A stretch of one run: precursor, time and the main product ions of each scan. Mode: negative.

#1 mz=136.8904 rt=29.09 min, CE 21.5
m/z | 136.8905 | 71.0424 | 93.0331 | 93.0444 | 111.9047 | 51.9549
RA | 100 | 10 | 9 | 4 | 2 | 2

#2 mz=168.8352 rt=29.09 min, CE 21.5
m/z | 168.8352 | 125.0959 | 71.0096 | 125.0595 | 134.8639 | 123.0807 | 126.9002 | 55.0173 | 78.9885
RA | 100 | 83 | 25 | 6 | 5 | 5 | 4 | 4 | 4

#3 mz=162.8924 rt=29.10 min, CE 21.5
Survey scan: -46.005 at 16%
m/z | 162.8926 | 118.9914 | 101.9227 | 119.0492
RA | 100 | 5 | 4 | 3

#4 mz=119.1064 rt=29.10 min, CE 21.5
m/z | 71.0236 | 100.9242 | 61.9867 | 86.9574
RA | 100 | 51 | 37 | 15

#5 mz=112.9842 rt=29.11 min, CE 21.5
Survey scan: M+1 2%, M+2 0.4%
m/z | 68.9942 | 112.9842
RA | 100 | 10

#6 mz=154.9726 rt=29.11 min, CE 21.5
m/z | 112.9842 | 60.9856 | 68.9942 | 58.9899 | 70.9544 | 154.9727 | 101.0368
RA | 100 | 27 | 20 | 12 | 4 | 3 | 2

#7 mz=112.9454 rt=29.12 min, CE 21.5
m/z | 68.9942 | 59.0487
RA | 100 | 2

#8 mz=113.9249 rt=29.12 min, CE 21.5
m/z | 68.9942 | 69.9976 | 113.9248 | 59.0486 | 97.9298 | 57.0330 | 99.0971 | 94.9767 | 89.8781
RA | 100 | 80 | 28 | 7 | 4 | 4 | 2 | 2 | 2

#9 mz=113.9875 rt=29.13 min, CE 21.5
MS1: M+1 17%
m/z | 68.9942 | 69.9976 | 113.9876 | 97.9297 | 57.0330 | 59.0487
RA | 100 | 88 | 19 | 5 | 4 | 3

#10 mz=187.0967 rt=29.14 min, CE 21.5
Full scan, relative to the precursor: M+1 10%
m/z | 187.0968 | 125.0958 | 159.8929 | 158.8920 | 143.8976 | 142.8971 | 115.9191 | 169.0861 | 100.9318
RA | 100 | 46 | 32 | 23 | 20 | 12 | 4 | 3 | 3

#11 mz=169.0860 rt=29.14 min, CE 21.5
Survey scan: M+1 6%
m/z | 125.0958 | 169.0863 | 134.8640 | 71.0485 | 125.0601
RA | 100 | 40 | 8 | 6 | 6

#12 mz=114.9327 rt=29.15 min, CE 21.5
m/z | 114.9327 | 68.9942 | 99.9243 | 97.9298
RA | 100 | 54 | 28 | 11

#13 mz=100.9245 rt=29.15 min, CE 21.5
m/z | 100.9245 | 91.8666
RA | 100 | 4

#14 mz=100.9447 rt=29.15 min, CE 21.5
m/z | 100.9446 | 60.0232 | 57.0330
RA | 100 | 3 | 3

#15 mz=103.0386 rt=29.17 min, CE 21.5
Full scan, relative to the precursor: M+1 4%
m/z | 57.0330 | 61.9867 | 59.0486 | 103.0384 | 64.0000
RA | 100 | 26 | 22 | 22 | 8

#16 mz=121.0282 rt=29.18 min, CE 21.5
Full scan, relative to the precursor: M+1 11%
m/z | 121.0282 | 70.7473 | 62.9632 | 65.5575 | 78.4580 | 61.9866
RA | 100 | 21 | 3 | 3 | 3 | 3

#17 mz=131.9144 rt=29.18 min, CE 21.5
m/z | 115.9194 | 99.9243 | 100.9321 | 52.9963 | 88.0464
RA | 100 | 13 | 4 | 4 | 3

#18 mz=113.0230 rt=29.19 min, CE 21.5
m/z | 68.9942
RA | 100

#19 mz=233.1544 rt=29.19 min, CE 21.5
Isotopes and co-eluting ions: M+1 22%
m/z | 233.1544 | 138.9988 | 112.9839 | 200.9386 | 201.9400 | 188.9419 | 137.0029 | 83.0488 | 201.8791 | 200.9008 | 172.2002 | 100.9239 | 101.9208 | 187.9428
RA | 100 | 27 | 9 | 6 | 5 | 3 | 2 | 2 | 2 | 2 | 2 | 1 | 1 | 1

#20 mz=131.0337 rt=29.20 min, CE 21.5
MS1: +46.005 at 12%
m/z | 70.0908 | 113.9247 | 70.0864 | 87.0435 | 131.0334 | 99.9242 | 85.0642 | 103.9858 | 71.0299
RA | 100 | 81 | 80 | 78 | 38 | 34 | 28 | 19 | 17

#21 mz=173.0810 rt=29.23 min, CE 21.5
m/z | 173.0808 | 111.0800 | 129.8778 | 112.9841 | 78.9531 | 61.9866 | 128.8799 | 76.9574 | 59.0123 | 61.0577 | 166.0562
RA | 100 | 46 | 19 | 14 | 9 | 9 | 7 | 7 | 6 | 5 | 4

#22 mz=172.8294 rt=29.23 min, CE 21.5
m/z | 172.8297 | 111.0801 | 112.9842 | 71.0757 | 71.0715 | 129.8775 | 73.0641
RA | 100 | 38 | 12 | 12 | 7 | 6 | 3

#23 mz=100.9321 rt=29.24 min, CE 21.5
m/z | 100.9321 | 69.8783 | 65.0008
RA | 100 | 25 | 2

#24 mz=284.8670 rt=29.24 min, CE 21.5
m/z | 252.8768 | 112.9842 | 158.8891 | 70.8881 | 284.8667 | 70.8838
RA | 100 | 18 | 9 | 6 | 3 | 2

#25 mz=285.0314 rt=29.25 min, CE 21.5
m/z | 252.8770 | 112.9840 | 158.8891
RA | 100 | 15 | 9

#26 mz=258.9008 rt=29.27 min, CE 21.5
m/z | 200.8580 | 164.8879 | 99.9243 | 226.8074 | 63.9275 | 208.2606 | 102.0526 | 106.9801
RA | 100 | 39 | 5 | 3 | 3 | 2 | 2 | 2

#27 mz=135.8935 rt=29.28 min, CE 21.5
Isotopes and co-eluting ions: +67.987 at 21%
m/z | 135.8935 | 69.6443 | 69.6400 | 97.2668 | 64.6054 | 62.3049 | 51.1580 | 65.6271
RA | 100 | 50 | 17 | 7 | 5 | 4 | 4 | 4

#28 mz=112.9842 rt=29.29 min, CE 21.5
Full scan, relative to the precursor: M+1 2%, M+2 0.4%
m/z | 68.9942 | 112.9841
RA | 100 | 10

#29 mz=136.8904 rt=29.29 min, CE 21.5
m/z | 136.8904 | 93.0330 | 93.0443 | 87.9106 | 90.0854
RA | 100 | 8 | 7 | 2 | 2

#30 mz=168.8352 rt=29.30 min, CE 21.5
m/z | 168.8351 | 125.0957 | 71.0106 | 71.0490 | 97.0648 | 57.0367 | 101.9742
RA | 100 | 75 | 20 | 4 | 3 | 3 | 3

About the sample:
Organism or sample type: Solanum lycopersicum
MS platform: Thermo Q Exactive Plus Orbitrap
Sample: treatment: control (no waterlogging); strain: Moneymaker; material: roots; method: C30 reversed phase, negative mode; extract: isopropanol/chloroform/methanol lipid extraction; chromatography: Reversed phase; Thermo Accucore C30 (150 x 2.1mm,2.6um)
Title: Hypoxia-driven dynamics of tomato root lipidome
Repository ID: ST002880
